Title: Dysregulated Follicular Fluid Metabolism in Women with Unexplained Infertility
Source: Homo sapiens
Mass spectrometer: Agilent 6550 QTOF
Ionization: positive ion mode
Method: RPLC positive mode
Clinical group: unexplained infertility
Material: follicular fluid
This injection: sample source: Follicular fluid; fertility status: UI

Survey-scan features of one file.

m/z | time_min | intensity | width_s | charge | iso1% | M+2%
544.5888 | 0.45 | 3.3e2 | 21 | - | - | -
326.2920 | 0.45 | 3.0e2 | 8 | - | - | -
135.0529 | 0.49 | 1.6e3 | 24 | - | - | -
140.0334 | 0.49 | 4.9e2 | 28 | - | - | -
476.6182 | 0.49 | 3.3e2 | 10 | - | - | -
146.0698 | 0.51 | 5.9e2 | 15 | - | - | -
201.0984 | 0.51 | 5.2e2 | 12 | - | - | -
103.0538 | 0.51 | 5.2e2 | 32 | - | - | -
161.0950 | 0.51 | 4.6e2 | 21 | - | - | -
236.1266 | 0.51 | 3.8e2 | 20 | - | - | -
250.8025 | 0.53 | 6.3e2 | 33 | - | - | -
157.0694 | 0.53 | 6.1e2 | 7 | - | - | -
163.1112 | 0.53 | 5.3e2 | 14 | - | - | -
128.0656 | 0.53 | 4.3e2 | 9 | - | - | -
165.0637 | 0.53 | 3.8e2 | 12 | - | - | -
156.0327 | 0.53 | 3.0e2 | 23 | - | - | -
200.0000 | 0.53 | 2.9e2 | 13 | - | - | -
147.0440 | 0.54 | 1.2e3 | 9 | - | - | -
110.0688 | 0.54 | 1.1e3 | 12 | - | - | -
162.0580 | 0.54 | 5.8e2 | 12 | - | - | -
175.0739 | 0.54 | 3.8e2 | 7 | - | - | -
129.0681 | 0.54 | 3.5e2 | 12 | - | - | -
143.0817 | 0.54 | 3.4e2 | 8 | - | - | -
149.0644 | 0.56 | 9.4e2 | 13 | - | - | -
128.1063 | 0.56 | 4.6e2 | 17 | - | - | -
209.1524 | 0.56 | 4.5e2 | 17 | - | - | -
156.1378 | 0.56 | 4.4e2 | 18 | - | - | -
124.0756 | 0.56 | 4.3e2 | 12 | - | - | -
478.6157 | 0.56 | 4.0e2 | 13 | - | - | -
193.0827 | 0.56 | 3.7e2 | 5 | - | - | -
189.9707 | 0.56 | 3.6e2 | 14 | - | - | -
334.1040 | 0.56 | 3.1e2 | 7 | - | - | -
137.0430 | 0.58 | 5.7e2 | 14 | - | - | -
169.1213 | 0.58 | 4.3e2 | 15 | - | - | -
482.6338 | 0.58 | 3.7e2 | 29 | - | - | -
225.0654 | 0.58 | 3.6e2 | 14 | - | - | -
147.1154 | 0.58 | 3.1e2 | 17 | - | - | -
215.0871 | 0.59 | 5.8e2 | 33 | - | - | -
190.9303 | 0.59 | 4.7e2 | 19 | - | - | -
198.0944 | 0.59 | 4.0e2 | 13 | - | - | -
225.1463 | 0.59 | 3.5e2 | 7 | - | - | -
166.0856 | 0.61 | 4.3e2 | 42 | - | - | -
202.1782 | 0.61 | 3.9e2 | 12 | - | - | -
192.0167 | 0.61 | 3.9e2 | 11 | - | - | -
133.0654 | 0.61 | 3.9e2 | 19 | - | - | -
316.9371 | 0.63 | 3.2e2 | 32 | - | - | -
101.0805 | 0.63 | 3.0e2 | 6 | - | - | -
420.6568 | 0.63 | 3.0e2 | 19 | - | - | -
120.0479 | 0.64 | 9.1e2 | 44 | - | - | -
146.0600 | 0.64 | 8.2e2 | 25 | - | - | -
161.0594 | 0.64 | 7.1e2 | 8 | - | - | -
145.1025 | 0.64 | 3.3e2 | 21 | - | - | -
240.0823 | 0.68 | 5.0e2 | 11 | - | - | -
102.0547 | 0.68 | 4.2e2 | 14 | - | - | -
117.9934 | 0.68 | 3.9e2 | 8 | - | - | -
142.9825 | 0.72 | 4.9e2 | 22 | - | - | -
111.0800 | 0.73 | 4.7e3 | 11 | - | - | -
155.0376 | 0.73 | 6.1e2 | 20 | - | - | -
175.0170 | 0.73 | 4.5e2 | 15 | - | - | -
235.0947 | 0.73 | 4.0e2 | 20 | - | - | -
148.0399 | 0.75 | 4.9e2 | 26 | - | - | -
238.0580 | 0.75 | 4.8e2 | 9 | - | - | -
279.2299 | 0.75 | 3.7e2 | 9 | - | - | -
198.1222 | 0.75 | 3.0e2 | 12 | - | - | -
151.0386 | 0.77 | 7.6e2 | 13 | - | - | -
120.1002 | 0.77 | 4.9e2 | 11 | - | - | -
223.0935 | 0.77 | 4.5e2 | 12 | - | - | -
211.0855 | 0.77 | 4.4e2 | 6 | - | - | -
118.0651 | 0.77 | 3.4e2 | 11 | - | - | -
129.1010 | 0.78 | 5.2e2 | 36 | - | - | -
153.0583 | 0.78 | 4.3e2 | 7 | - | - | -
147.0225 | 0.78 | 3.7e2 | 25 | - | - | -
536.5742 | 0.78 | 3.2e2 | 21 | - | - | -
364.7217 | 0.80 | 4.8e2 | 36 | - | - | -
145.0027 | 0.80 | 3.0e2 | 12 | - | - | -
155.0692 | 0.82 | 6.0e2 | 23 | - | - | -
128.0691 | 0.82 | 5.9e2 | 25 | - | - | -
143.1059 | 0.82 | 5.4e2 | 39 | - | - | -
225.1098 | 0.82 | 4.7e2 | 14 | - | - | -
178.0718 | 0.82 | 3.5e2 | 13 | - | - | -
162.0530 | 0.83 | 5.8e2 | 16 | - | - | -
180.0672 | 0.83 | 5.3e2 | 39 | - | - | -
144.0635 | 0.83 | 5.3e2 | 37 | - | - | -
163.1112 | 0.83 | 4.3e2 | 11 | - | - | -
240.0816 | 0.83 | 3.4e2 | 10 | - | - | -
137.0687 | 0.87 | 1.5e3 | 18 | - | - | -
154.0461 | 0.87 | 6.7e2 | 15 | - | - | -
281.2461 | 0.87 | 3.2e2 | 8 | - | - | -
476.6180 | 0.87 | 3.1e2 | 13 | - | - | -
126.0641 | 0.87 | 2.8e2 | 8 | - | - | -
147.0432 | 0.88 | 1.4e3 | 12 | - | - | -
125.0967 | 0.88 | 9.8e2 | 19 | - | - | -
120.0892 | 0.88 | 7.5e2 | 7 | - | - | -
191.0806 | 0.88 | 5.1e2 | 20 | - | - | -
174.1116 | 0.88 | 5.0e2 | 45 | - | - | -
251.1993 | 0.88 | 4.4e2 | 26 | - | - | -
129.0538 | 0.90 | 4.9e2 | 15 | - | - | -
240.0567 | 0.90 | 3.6e2 | 6 | - | - | -
510.8363 | 0.90 | 3.4e2 | 11 | - | - | -
169.1212 | 0.90 | 2.8e2 | 7 | - | - | -
